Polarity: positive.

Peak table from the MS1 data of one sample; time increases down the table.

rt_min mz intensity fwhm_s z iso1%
3.77 762.410 2.0e4 4 - -
3.77 768.240 1.1e4 2 3 79
3.77 658.776 5.7e3 2 - -
3.77 773.163 4.9e3 2 2 68
3.77 946.704 4.0e3 1 - -
3.77 929.270 3.7e3 2 - -
3.77 653.352 3.5e3 2 - -
3.77 853.257 3.2e3 2 - -
3.77 725.558 3.1e3 4 - -
3.77 929.468 3.1e3 3 - -
3.77 911.432 2.8e3 2 - -
3.77 774.725 2.7e3 2 - -
3.78 761.580 2.1e4 3 1 47
3.78 914.693 1.8e4 2 - -
3.78 913.690 1.7e4 2 - -
3.78 921.682 1.1e4 2 1 14
3.78 768.070 9.9e3 3 3 117
3.78 921.885 8.8e3 3 - -
3.78 921.479 8.7e3 2 - -
3.78 922.080 8.0e3 2 - -
3.78 765.574 6.0e3 2 3 73
3.78 918.484 5.5e3 2 - -
3.78 658.633 5.3e3 2 - -
3.78 773.415 4.7e3 3 - -
3.78 918.683 4.5e3 3 - -
3.78 765.408 4.3e3 2 3 118
3.78 853.465 4.0e3 2 - -
3.78 653.210 3.9e3 2 - -
3.78 788.919 3.9e3 3 3 80
3.78 918.287 3.7e3 3 - -
3.78 747.408 3.6e3 2 - -
3.78 853.659 3.5e3 3 - -
3.78 658.919 3.5e3 3 - -
3.78 921.278 3.4e3 2 - -
3.78 918.887 3.3e3 2 - -
3.78 893.243 3.2e3 3 - -
3.78 747.211 3.1e3 2 - -
3.78 772.907 3.0e3 2 - -
3.78 926.075 2.7e3 2 - -
3.78 658.494 3.7e3 2 - -
3.78 922.285 3.3e3 2 - -
3.78 892.991 3.0e3 5 2 82
3.78 653.502 3.0e3 2 - -
3.78 788.750 2.9e3 1 3 128
3.79 371.266 3.4e3 6 - -
3.79 385.146 1.8e4 2 1 15
3.79 239.966 6.5e3 6 - -
3.79 732.550 3.9e3 20 1 37
3.79 255.010 2.9e3 5 - -
3.80 239.969 6.0e3 3 - -
3.80 126.989 3.4e3 3 - -
3.80 461.148 5.2e3 2 - -
3.80 505.722 3.9e3 2 - -
3.82 204.173 4.5e3 2 - -
3.82 785.587 3.2e3 8 - -
3.83 844.251 1.4e4 2 - -
3.83 844.452 1.2e4 2 - -
3.83 844.648 7.5e3 2 - -
3.83 843.850 5.4e3 2 - -
3.83 844.853 5.3e3 2 - -
3.83 668.812 3.7e3 2 2 62
3.83 851.639 3.2e3 2 - -
3.83 710.036 3.0e3 2 - -
3.83 852.038 2.8e3 3 - -
3.83 676.797 1.2e4 2 2 54
3.83 844.047 1.2e4 2 - -
3.83 657.823 6.4e3 2 2 67
3.83 851.844 3.6e3 3 - -
3.83 430.330 3.5e3 2 - -
3.83 315.179 3.4e3 3 - -
3.84 962.452 5.2e3 2 - -
3.84 969.779 3.0e3 2 - -
3.85 962.790 4.0e3 2 - -
3.85 975.099 3.5e3 2 3 103
3.85 914.682 3.2e3 3 - -
3.85 759.571 5.1e3 17 - -
3.86 866.870 4.4e3 2 - -
3.86 783.570 3.4e3 3 - -
3.86 298.039 3.2e3 3 - -
3.86 726.400 3.0e3 4 - -
3.86 847.297 3.0e3 3 3 91
3.86 257.979 3.0e3 10 - -
3.87 398.763 4.1e3 25 2 52
3.87 867.061 3.4e3 2 - -
3.87 726.550 3.0e3 2 - -
3.87 781.558 3.1e3 2 - -
3.90 780.550 4.5e3 6 1 64
3.90 917.073 3.2e3 3 - -
3.91 239.969 5.7e3 3 - -
3.92 758.567 1.1e4 24 - -
3.92 784.581 6.8e3 20 - -
3.92 783.572 4.1e3 4 - -
3.93 478.327 3.0e3 25 - -
3.94 760.583 1.8e4 24 - -
3.94 782.564 7.4e3 20 - -
3.94 399.770 5.7e3 19 - -
3.94 857.052 3.5e3 3 - -
3.96 942.375 5.0e3 3 - -
3.96 785.199 4.0e3 2 - -
3.96 834.435 2.9e3 4 - -
3.96 237.002 3.8e3 2 - -
3.96 400.272 2.8e3 21 - -
3.97 786.597 7.8e3 24 1 48
3.97 239.966 5.8e3 5 - -
3.97 883.282 4.1e3 2 - -
3.98 780.561 3.2e3 5 - -
3.99 783.568 3.9e3 4 - -
3.99 883.529 3.4e3 4 - -
3.99 412.777 2.9e3 15 - -
3.99 126.994 2.9e3 3 - -
4.00 797.111 3.2e3 3 - -
4.00 841.225 2.9e3 3 - -
4.01 714.707 4.1e3 2 - -
4.01 198.941 1.3e4 1 - -
4.01 101.951 8.0e3 1 - -
4.01 231.908 6.8e3 41 - -
4.01 229.143 2.8e3 4 - -
4.03 239.969 5.5e3 6 - -
4.03 399.769 4.8e3 8 - -
4.03 942.437 3.5e3 1 - -
4.03 126.989 2.8e3 6 - -
4.03 257.975 2.7e3 3 - -
4.04 738.385 3.3e3 2 - -
4.05 787.599 4.2e3 2 - -
4.08 846.946 4.9e3 3 3 89
4.08 787.605 3.7e3 7 - -
4.08 846.776 3.6e3 2 3 141
4.08 780.553 4.2e3 4 - -
4.08 810.596 3.5e3 12 - -
4.09 806.563 3.4e3 7 - -
4.09 884.893 3.4e3 3 - -
4.10 759.573 3.3e3 4 - -
4.13 296.118 5.8e3 2 - -
4.13 810.597 3.5e3 8 - -
4.13 989.536 2.7e3 3 - -
4.13 299.111 5.7e3 3 - -
4.13 808.580 3.7e3 27 - -
4.14 990.997 7.2e3 3 - -
4.14 884.643 4.7e3 2 - -
4.14 993.350 4.0e3 3 - -
4.15 988.889 1.1e4 5 - -
4.15 933.889 7.6e3 3 - -
4.15 782.566 7.2e3 9 - -
4.15 987.464 5.6e3 4 - -
4.15 989.124 3.8e3 2 - -
4.15 935.830 3.6e3 3 - -
4.15 936.108 3.5e3 3 1 84
4.15 933.053 3.6e3 3 - -
4.17 375.235 4.0e3 2 - -
4.19 393.225 3.0e3 3 - -
4.20 213.146 3.2e3 2 - -
4.21 239.969 5.7e3 5 - -
4.21 487.152 3.3e3 2 - -
4.21 357.137 3.6e3 3 - -
4.22 236.999 4.3e3 24 - -
4.23 266.174 5.4e3 2 - -
4.23 226.182 4.8e3 1 - -
4.23 261.110 4.5e3 3 - -
4.27 126.996 3.0e3 3 - -
4.27 786.265 4.9e3 2 - -
4.27 931.208 3.0e3 2 - -
4.28 479.141 1.9e4 3 1 20
4.28 929.220 9.3e3 4 - -
4.28 851.864 5.4e3 3 - -
4.28 929.405 4.7e3 3 - -
4.28 439.160 4.4e3 3 - -
4.28 292.073 3.7e3 4 - -
4.28 290.074 8.1e3 4 - -
4.29 885.527 2.8e3 3 - -
4.29 257.979 2.8e3 8 - -
4.29 202.217 7.5e3 2 - -
4.30 167.547 2.8e3 14 - -
4.31 786.416 3.5e3 3 - -
4.32 987.735 3.4e3 2 2 73
4.32 929.499 3.3e3 3 - -
4.32 256.954 2.7e3 27 - -
4.32 282.907 2.7e3 13 - -
4.34 257.975 2.7e3 3 - -
4.35 262.236 9.3e3 2 - -
4.36 782.574 3.6e3 3 - -
4.37 239.969 5.9e3 3 - -
4.37 786.590 3.7e3 3 - -
4.38 219.899 2.8e3 10 - -
4.39 226.218 3.1e3 2 - -
4.40 163.074 2.8e3 3 - -
4.40 239.966 6.4e3 8 - -
4.41 246.151 7.9e3 4 - -
4.41 126.991 3.8e3 19 - -
4.41 216.101 4.7e3 3 - -
4.42 272.936 6.7e3 3 - -
4.43 210.185 3.3e3 2 - -
4.45 239.969 6.7e3 3 - -
4.45 257.979 2.9e3 5 - -
4.45 282.903 2.7e3 3 - -
4.46 279.096 6.6e3 2 - -
4.46 257.131 4.5e3 3 - -
4.46 782.570 2.7e3 7 - -
4.47 219.896 2.9e3 3 - -
4.48 784.581 3.0e3 10 - -
4.50 786.597 3.6e3 18 - -
